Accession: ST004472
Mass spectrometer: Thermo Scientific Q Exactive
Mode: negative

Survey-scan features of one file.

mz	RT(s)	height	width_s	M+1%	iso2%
95.010	380	7.4e4	19	-	-
126.950	380	3.8e4	77	-	-
179.021	380	2.9e4	183	-	-
255.363	380	1.8e4	73	-	-
130.060	381	1.4e4	27	-	-
331.149	383	6.7e4	49	-	-
100.040	383	3.3e4	177	-	-
257.240	383	2.1e4	65	-	-
194.093	383	2.1e4	163	-	-
124.991	383	1.4e4	25	-	-
109.029	383	1.3e4	117	-	-
252.066	383	1.1e4	9	-	-
351.134	384	3.2e4	50	-	-
223.134	384	2.4e4	92	-	-
169.123	384	1.8e4	47	-	-
285.271	384	1.8e4	52	-	-
311.295	384	1.7e4	56	-	-
97.029	384	1.4e4	74	-	-
151.040	386	5.9e4	12	-	-
197.097	386	2.4e4	232	-	-
210.999	386	1.6e4	18	-	-
116.043	386	1.4e4	16	-	-
122.036	386	1.4e4	112	-	-
242.220	386	1.3e4	22	-	-
421.088	386	1.3e4	31	-	-
188.905	387	4.9e4	266	-	-
190.051	387	2.4e4	76	-	-
211.882	387	2.1e4	77	-	-
175.124	387	1.6e4	93	-	-
351.221	387	1.4e4	18	-	-
166.022	387	1.3e4	39	-	-
141.070	387	1.1e4	21	-	-
309.170	389	7.4e4	59	20	-
158.061	389	2.6e4	61	-	-
97.004	389	1.9e4	176	-	-
282.252	389	1.6e4	51	-	-
207.139	389	1.6e4	88	-	-
253.217	389	1.6e4	34	-	-
306.171	389	1.5e4	49	-	-
220.147	390	8.4e4	58	-	-
95.010	390	7.1e4	10	-	-
269.212	390	3.5e4	50	-	-
297.243	390	3.4e4	50	-	-
325.184	390	1.7e4	119	-	-
164.021	390	1.7e4	137	-	-
235.134	390	1.6e4	28	-	-
189.042	390	1.4e4	57	-	-
124.040	390	1.2e4	10	-	-
209.067	390	1.1e4	22	-	-
181.134	392	2.5e4	166	-	-
253.123	392	1.5e4	25	-	-
90.028	392	1.2e4	9	-	-
197.154	393	1.4e4	31	-	-
318.876	393	1.2e4	22	-	-
140.963	393	1.2e4	28	-	-
324.181	395	3.2e4	49	-	-
280.949	395	1.9e4	158	-	-
83.036	395	1.6e4	37	-	-
163.076	395	1.5e4	13	-	-
156.030	395	1.4e4	50	-	-
163.040	395	1.3e4	25	-	-
295.182	396	5.9e4	6	-	-
222.158	396	3.5e4	52	-	-
133.077	396	2.5e4	171	-	-
255.103	396	2.0e4	62	-	-
299.259	396	1.8e4	28	-	-
210.015	396	1.4e4	28	-	-
111.045	396	1.2e4	15	-	-
226.145	397	1.7e4	71	-	-
229.144	397	1.6e4	31	-	-
293.999	399	2.3e4	50	-	-
253.144	399	1.9e4	49	-	-
299.201	399	1.9e4	68	-	-
378.153	399	1.9e4	44	-	-
311.168	399	1.5e4	82	-	-
100.022	399	1.5e4	21	-	-
130.060	399	1.4e4	9	-	-
322.950	399	1.2e4	12	-	-
115.007	400	3.1e4	341	-	-
234.150	400	2.1e4	70	-	-
253.087	400	1.6e4	27	-	-
181.009	400	1.6e4	37	-	-
167.046	400	1.3e4	25	-	-
375.100	400	1.2e4	24	-	-
151.040	402	7.1e4	15	-	-
377.158	402	3.0e4	46	-	-
355.187	402	2.3e4	53	-	-
108.045	402	1.7e4	41	-	-
221.994	402	1.5e4	40	-	-
196.072	402	1.3e4	16	-	-
121.040	402	1.1e4	18	-	-
295.183	403	4.8e4	19	-	-
109.015	403	2.2e4	110	-	-
298.913	403	2.2e4	49	-	-
222.107	403	1.7e4	148	-	-
133.049	403	1.5e4	44	-	-
151.076	403	1.4e4	16	-	-
225.062	403	1.4e4	10	-	-
274.181	405	3.3e4	50	-	-
84.028	405	3.1e4	52	-	-
